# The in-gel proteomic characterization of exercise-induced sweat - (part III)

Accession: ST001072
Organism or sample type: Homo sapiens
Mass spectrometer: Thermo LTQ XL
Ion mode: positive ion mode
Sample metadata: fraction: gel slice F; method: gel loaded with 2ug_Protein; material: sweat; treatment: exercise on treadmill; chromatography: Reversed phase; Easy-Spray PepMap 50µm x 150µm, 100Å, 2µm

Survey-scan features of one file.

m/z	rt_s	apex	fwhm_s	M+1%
660.874	729	8.9e4	135	12
598.868	736	1.1e5	120	10
696.845	766	1.3e5	157	12
832.820	774	8.1e4	134	13
560.870	781	1.9e5	194	10
430.913	796	1.4e5	194	-
424.896	811	1.6e5	247	-
573.336	976	1.0e5	135	31
551.354	1006	1.6e5	127	30
537.310	1050	4.6e5	155	25
829.342	1050	2.6e5	103	35
559.292	1050	1.2e5	163	-
673.286	1050	9.4e4	170	27
667.268	1065	1.0e5	163	-
515.328	1073	2.0e6	155	24
803.424	1073	1.6e5	140	41
1106.945	1073	9.5e4	30	69
1107.197	1073	8.4e4	52	-
423.259	1080	2.3e5	162	-
831.419	1080	1.3e5	125	38
983.814	1088	2.8e5	22	-
732.398	1088	1.8e5	169	34
983.614	1088	1.8e5	22	-
366.139	1088	1.7e5	103	-
984.015	1088	1.5e5	22	-
657.233	1088	1.1e5	44	34
402.245	1088	1.1e5	147	-
556.286	1088	1.1e5	169	-
924.378	1088	1.0e5	22	-
1229.266	1088	9.0e4	22	98
603.370	1095	2.1e5	140	31
601.365	1095	9.8e4	176	35
531.349	1102	1.3e5	125	23
779.403	1110	5.3e5	88	36
676.386	1124	2.9e5	110	29
698.368	1124	8.1e4	88	29
630.380	1146	1.2e5	59	29
681.822	1146	8.3e4	30	58
1197.493	1154	3.6e5	22	-
1197.242	1154	2.5e5	30	112
958.196	1154	2.4e5	22	-
957.795	1154	1.0e5	22	-
657.233	1154	9.7e4	37	-
485.730	1161	5.1e5	36	49
970.453	1161	3.9e5	29	49
992.435	1161	9.0e4	36	41
453.731	1161	8.8e4	22	36
513.313	1168	7.5e5	51	-
676.350	1168	8.4e4	44	-
454.265	1183	9.7e5	44	-
630.356	1205	5.0e5	70	30
666.300	1212	1.1e5	31	86
711.345	1220	6.2e5	87	36
1177.961	1228	8.9e5	24	113
660.969	1228	2.0e5	31	108
1188.951	1228	1.3e5	24	85
990.950	1228	1.2e5	24	67
1096.935	1236	9.2e5	24	112
559.791	1236	2.5e5	32	46
1107.925	1236	9.3e4	32	-
1015.908	1244	6.0e5	24	103
934.882	1252	7.6e5	32	90
1341.572	1252	3.0e5	48	61
621.846	1252	1.2e5	32	-
671.289	1268	4.8e5	39	74
1104.444	1276	1.0e5	39	-
1045.562	1291	6.4e5	30	49
523.284	1291	5.3e5	30	54
758.414	1291	4.3e5	30	33
932.478	1291	2.4e5	38	43
379.711	1291	2.1e5	30	-
661.361	1291	2.1e5	30	25
845.446	1291	1.8e5	30	40
941.889	1291	1.6e5	22	76
590.324	1291	1.2e5	30	-
423.226	1291	1.1e5	30	-
569.749	1291	9.1e4	38	56
678.297	1307	1.1e5	30	23
812.413	1314	1.3e5	53	35
772.671	1322	2.4e5	23	-
563.268	1322	2.2e5	38	61
484.066	1322	1.9e5	158	13
773.004	1322	1.3e5	23	-
848.453	1337	9.8e4	29	47
708.138	1337	9.4e4	92	21
595.951	1344	2.7e5	21	97
893.424	1344	2.1e5	27	-
1600.117	1344	1.6e5	21	-
1066.746	1344	1.4e5	21	149
1600.619	1344	1.1e5	21	-
1115.767	1344	8.8e4	29	-
766.905	1352	4.3e5	25	76
718.379	1352	2.4e5	25	77
430.228	1352	1.5e5	25	-
462.084	1352	1.4e5	140	-
1053.530	1352	8.2e4	25	-
592.634	1358	2.3e6	25	97
888.448	1358	5.5e5	25	95
511.606	1358	5.4e5	25	80
586.631	1358	2.1e5	25	84
